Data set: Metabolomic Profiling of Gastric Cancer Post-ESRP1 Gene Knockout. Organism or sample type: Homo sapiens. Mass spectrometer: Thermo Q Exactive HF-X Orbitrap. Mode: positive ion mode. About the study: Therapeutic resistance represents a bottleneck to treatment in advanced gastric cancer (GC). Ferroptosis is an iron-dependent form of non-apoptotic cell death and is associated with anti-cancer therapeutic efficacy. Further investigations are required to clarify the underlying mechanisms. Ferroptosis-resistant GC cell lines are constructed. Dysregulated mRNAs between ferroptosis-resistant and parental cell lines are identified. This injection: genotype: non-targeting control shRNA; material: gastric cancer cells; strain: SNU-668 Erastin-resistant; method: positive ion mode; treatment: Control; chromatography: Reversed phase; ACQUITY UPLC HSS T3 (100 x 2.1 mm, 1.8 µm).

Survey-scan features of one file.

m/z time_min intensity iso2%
110.0089 4.27 2.3e7 -
151.0351 4.29 8.3e7 -
94.0454 4.30 7.8e7 -
82.5375 4.30 7.8e7 -
110.0088 4.31 2.3e7 -
128.0192 4.33 3.2e7 -
80.0499 4.35 3.2e7 -
102.1280 4.35 1.9e7 -
151.0350 4.36 8.4e7 -
110.0088 4.36 2.1e7 -
110.0088 4.40 2.3e7 -
73.5323 4.40 2.3e7 -
94.0454 4.42 8.1e7 -
102.1280 4.42 2.0e7 -
84.0812 4.43 2.5e8 -
151.0351 4.43 8.6e7 -
128.0192 4.44 3.3e7 -
110.0089 4.44 2.4e7 -
94.0454 4.45 8.3e7 -
73.5323 4.45 2.4e7 -
128.0192 4.46 3.2e7 -
80.0499 4.46 3.0e7 -
82.0656 4.46 1.8e7 -
128.0192 4.51 3.3e7 -
73.5323 4.51 2.4e7 -
110.0088 4.52 2.3e7 -
102.1280 4.52 2.1e7 -
82.0655 4.53 1.8e7 -
121.1223 4.55 2.9e7 -
110.0088 4.56 2.4e7 -
73.5323 4.56 2.3e7 -
84.0812 4.58 2.7e8 -
121.1223 4.58 2.7e7 -
82.0656 4.59 1.9e7 -
73.5323 4.61 2.5e7 -
84.0812 4.63 2.7e8 -
128.0192 4.63 3.3e7 -
121.1224 4.63 2.8e7 -
95.0442 4.63 1.5e7 -
151.0351 4.65 9.7e7 -
84.0812 4.66 2.5e8 -
102.1280 4.69 2.3e7 -
110.0089 4.72 2.7e7 -
82.5375 4.73 9.2e7 -
128.0192 4.73 3.3e7 -
80.0499 4.73 3.1e7 -
151.0351 4.74 1.0e8 -
94.0454 4.74 9.9e7 -
84.0812 4.75 2.6e8 -
84.0812 4.78 2.6e8 -
94.0454 4.81 1.1e8 -
121.1223 4.81 2.8e7 -
82.0656 4.81 2.0e7 -
80.0499 4.83 2.9e7 -
102.1280 4.83 2.3e7 -
80.0499 4.85 3.0e7 -
121.1223 4.86 2.9e7 -
73.5323 4.87 2.9e7 -
128.0192 4.90 3.4e7 -
114.0915 4.90 3.4e7 -
102.1280 4.90 2.5e7 -
94.0454 4.91 1.1e8 -
110.0088 4.91 2.8e7 -
121.1223 4.92 2.6e7 -
95.0442 4.92 1.7e7 -
84.0812 4.93 2.8e8 -
85.0845 4.94 1.8e7 -
110.0088 4.94 2.7e7 -
94.0454 4.95 1.2e8 -
82.5376 4.95 9.8e7 -
82.0656 4.95 2.0e7 -
82.5375 4.97 1.1e8 -
128.0192 4.97 3.5e7 -
80.0499 4.97 3.2e7 -
110.0089 4.97 2.8e7 -
82.0142 4.97 1.5e7 -
83.5363 5.00 1.7e7 -
73.5323 5.01 3.1e7 -
151.0350 5.01 1.2e8 -
102.1280 5.04 2.9e7 -
121.1223 5.06 2.8e7 -
94.0454 5.08 1.3e8 -
142.0711 5.08 2.3e7 -
151.0350 5.08 1.2e8 -
95.0442 5.08 2.0e7 -
153.0326 5.08 1.9e7 -
121.1223 5.12 2.7e7 -
84.0812 5.18 3.0e8 -
94.0454 5.18 1.4e8 -
103.5608 5.18 2.4e7 -
73.5323 5.19 3.5e7 -
110.0088 5.19 2.8e7 -
102.1280 5.21 2.9e7 -
95.0442 5.22 2.3e7 -
82.0656 5.23 2.0e7 -
102.1280 5.24 3.1e7 -
84.0812 5.25 2.8e8 -
128.0192 5.25 3.4e7 -
95.0442 5.26 2.3e7 -
73.5323 5.26 3.4e7 -
